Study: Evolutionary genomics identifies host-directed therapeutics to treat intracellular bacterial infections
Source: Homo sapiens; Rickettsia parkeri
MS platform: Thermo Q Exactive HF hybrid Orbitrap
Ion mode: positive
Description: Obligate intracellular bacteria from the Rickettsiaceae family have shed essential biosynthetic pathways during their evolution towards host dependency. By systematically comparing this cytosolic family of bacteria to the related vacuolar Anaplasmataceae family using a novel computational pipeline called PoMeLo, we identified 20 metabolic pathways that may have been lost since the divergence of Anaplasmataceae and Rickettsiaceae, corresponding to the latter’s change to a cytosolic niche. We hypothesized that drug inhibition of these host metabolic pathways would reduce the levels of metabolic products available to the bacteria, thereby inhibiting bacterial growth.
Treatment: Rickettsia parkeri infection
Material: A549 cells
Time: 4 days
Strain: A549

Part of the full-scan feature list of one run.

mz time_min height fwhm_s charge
1034.946 12.10 1.8e6 4 1
1151.066 12.10 1.4e6 4 1
329.005 12.10 1.2e6 63 -
1163.067 12.10 7.4e5 4 1
1092.985 12.11 8.5e6 4 1
1118.999 12.11 3.5e6 4 1
1008.935 12.11 2.5e6 3 1
1137.053 12.11 1.3e6 4 1
673.649 12.11 7.4e5 2 1
1054.972 12.12 3.8e6 5 1
624.641 12.12 1.3e6 72 -
1145.014 12.12 7.8e5 7 -
1031.011 12.13 4.9e6 3 1
1057.033 12.13 2.5e6 3 1
991.986 12.13 2.1e6 2 1
951.871 12.13 1.4e6 3 1
647.634 12.13 1.2e6 3 -
925.855 12.13 1.1e6 3 1
675.665 12.13 9.8e5 4 -
1007.898 12.13 9.4e5 3 -
535.509 12.13 8.1e5 3 1
903.874 12.13 7.7e5 3 1
1281.053 12.13 4.4e6 3 1
1004.997 12.13 2.4e6 4 1
894.886 12.13 1.6e6 3 1
1351.130 12.13 9.6e5 3 1
1365.146 12.13 9.0e5 3 1
929.889 12.13 8.6e5 4 1
1133.060 12.14 1.5e6 4 1
1010.948 12.14 1.3e6 7 1
1080.980 12.14 1.2e6 4 1
764.575 12.15 9.2e6 82 -
1074.976 12.15 1.8e6 6 1
1139.067 12.15 1.7e6 4 1
848.770 12.15 1.1e6 14 -
1027.902 12.15 8.4e5 4 -
1127.067 12.16 7.9e6 3 1
1113.052 12.16 7.7e6 4 1
1107.047 12.16 2.3e6 3 1
1153.083 12.16 2.1e6 4 1
418.280 12.16 1.4e6 47 1
998.947 12.16 8.3e6 5 1
986.952 12.16 1.9e6 4 1
1093.029 12.16 1.5e6 2 1
254.234 12.16 1.5e6 3 2
254.243 12.16 1.2e6 3 2
874.785 12.16 1.0e6 12 -
254.485 12.16 1.0e6 3 -
1165.082 12.16 7.4e5 5 1
548.504 12.17 8.3e6 28 1
369.352 12.17 8.2e6 3 1
1094.999 12.17 7.4e6 4 1
1543.485 12.17 5.6e6 2 1
960.935 12.17 4.5e6 3 1
751.562 12.17 4.4e6 82 -
1021.914 12.17 3.8e6 2 -
876.802 12.17 3.3e6 20 1
934.918 12.17 3.0e6 3 1
995.899 12.17 2.2e6 3 -
850.786 12.17 1.4e6 17 1
965.931 12.17 1.2e6 2 1
419.316 12.17 1.1e6 37 -
492.405 12.17 1.1e6 56 1
247.731 12.17 9.0e5 3 -
254.494 12.17 9.0e5 3 -
506.421 12.17 8.9e5 53 1
1062.974 12.17 8.4e5 5 1
890.891 12.17 7.9e5 3 1
903.820 12.17 7.7e5 20 -
1413.243 12.17 7.6e5 4 1
247.739 12.17 7.4e5 3 -
849.775 12.17 7.3e5 14 -
1121.012 12.18 4.0e6 4 1
780.760 12.18 2.4e6 2 1
1036.964 12.18 2.2e6 5 1
1012.965 12.18 1.6e6 4 1
1147.029 12.18 1.3e6 3 1
905.835 12.18 8.9e5 17 -
313.143 12.18 8.0e5 87 -
1082.997 12.19 1.7e6 4 1
400.298 12.19 8.8e5 46 -
610.541 12.19 8.7e5 74 -
1045.028 12.19 5.9e6 2 1
1056.986 12.19 5.5e6 3 1
902.818 12.19 1.3e6 17 -
879.820 12.19 9.4e5 16 1
701.681 12.19 8.6e5 2 1
1030.970 12.20 9.3e6 3 1
1059.046 12.20 6.5e6 3 1
1004.954 12.20 5.5e6 3 1
1020.015 12.20 3.2e6 2 1
1085.064 12.20 1.6e6 3 1
979.902 12.20 1.5e6 3 1
675.665 12.20 1.5e6 3 1
563.540 12.20 1.4e6 3 1
957.922 12.20 8.9e5 3 -
1033.029 12.21 5.1e6 3 1
1076.994 12.21 3.8e6 4 1
922.917 12.21 3.2e6 3 1
953.888 12.21 1.2e6 3 1
931.906 12.21 1.0e6 3 -
1415.259 12.21 8.5e5 3 1
1050.978 12.22 1.0e7 7 1
1123.027 12.22 2.6e6 5 1
1181.115 12.22 1.5e6 3 1
1167.099 12.22 1.4e6 3 1
1263.189 12.22 1.1e6 2 1
1441.276 12.22 9.8e5 3 1
677.680 12.22 7.3e5 3 1
1026.977 12.22 9.5e6 4 1
1052.991 12.22 6.9e6 5 1
1115.068 12.22 4.1e6 4 1
1155.099 12.22 3.5e6 4 1
1141.084 12.22 3.4e6 3 1
1111.076 12.22 1.4e6 3 1
652.672 12.22 1.3e6 58 -
1135.074 12.22 1.2e6 7 1
462.307 12.22 9.6e5 39 -
1247.089 12.22 8.6e5 3 1
1129.083 12.23 4.1e6 3 1
988.967 12.23 2.7e6 3 1
1104.072 12.23 2.1e6 2 1
1014.983 12.23 1.2e6 4 1
1149.043 12.23 9.2e5 3 1
962.951 12.24 3.2e6 3 1
1079.008 12.24 2.7e6 6 1
1090.055 12.24 2.0e6 4 1
521.513 12.24 1.2e6 124 -
1085.013 12.25 2.1e6 3 1
612.557 12.25 1.0e6 47 -
1040.996 12.25 8.8e5 5 1
1058.999 12.25 1.9e6 3 1
1074.065 12.25 1.8e6 3 -
1028.993 12.26 5.6e6 4 1
1087.078 12.26 3.2e6 3 1
1081.022 12.26 1.2e6 6 -
1113.092 12.26 1.1e6 3 1
981.919 12.26 1.0e6 3 1
225.209 12.26 9.9e5 41 -
638.572 12.26 7.8e5 72 -
1007.933 12.26 7.4e5 3 1
1125.049 12.27 5.5e6 3 1
1061.060 12.27 4.7e6 3 1
1047.046 12.27 4.4e6 2 1
1055.007 12.27 3.1e6 5 1
1183.131 12.27 2.5e6 3 1
951.952 12.27 2.4e6 3 1
1169.115 12.27 2.2e6 3 1
1021.031 12.27 1.1e6 2 1
1036.046 12.27 9.3e5 2 1
1209.148 12.27 8.4e5 3 1
1195.131 12.27 7.5e5 3 1
1073.018 12.28 8.4e6 2 1
1331.251 12.28 4.0e6 2 1
1143.099 12.28 1.7e6 3 1
391.284 12.28 1.6e6 65 -
338.342 12.28 9.3e5 36 1
1016.998 12.28 8.9e5 3 1
1157.115 12.28 1.7e6 3 1
1082.028 12.28 8.2e5 4 -
990.982 12.29 9.3e5 3 1
1048.006 12.29 7.4e5 1 -
1113.046 12.30 8.9e5 3 1
1057.024 12.31 1.3e6 5 1
1087.029 12.31 8.7e5 2 1
1127.067 12.31 4.6e6 2 1
1031.010 12.31 3.5e6 3 1
1211.163 12.31 1.1e6 3 1
1197.147 12.31 1.0e6 3 1
1115.108 12.31 1.0e6 3 1
1075.079 12.31 7.4e5 2 1
1102.052 12.32 3.2e6 2 1
1005.999 12.32 2.1e6 2 1
1089.093 12.32 9.5e5 2 1
1171.127 12.32 8.8e5 6 1
1399.315 12.33 2.2e6 2 1
1185.146 12.33 1.0e6 3 1
1130.084 12.37 9.2e5 3 1
228.105 12.62 1.8e6 35 -
235.238 12.72 9.2e5 7 1
249.254 12.72 7.6e5 40 1
397.184 12.73 1.1e6 4 1
353.157 12.73 1.4e6 4 1
368.425 12.73 9.9e5 3 1
226.952 12.74 1.5e6 3 -
430.914 12.74 1.1e6 2 1
362.927 12.74 8.0e5 2 -
242.121 12.75 9.0e5 3 1
245.270 12.76 9.9e5 2 1
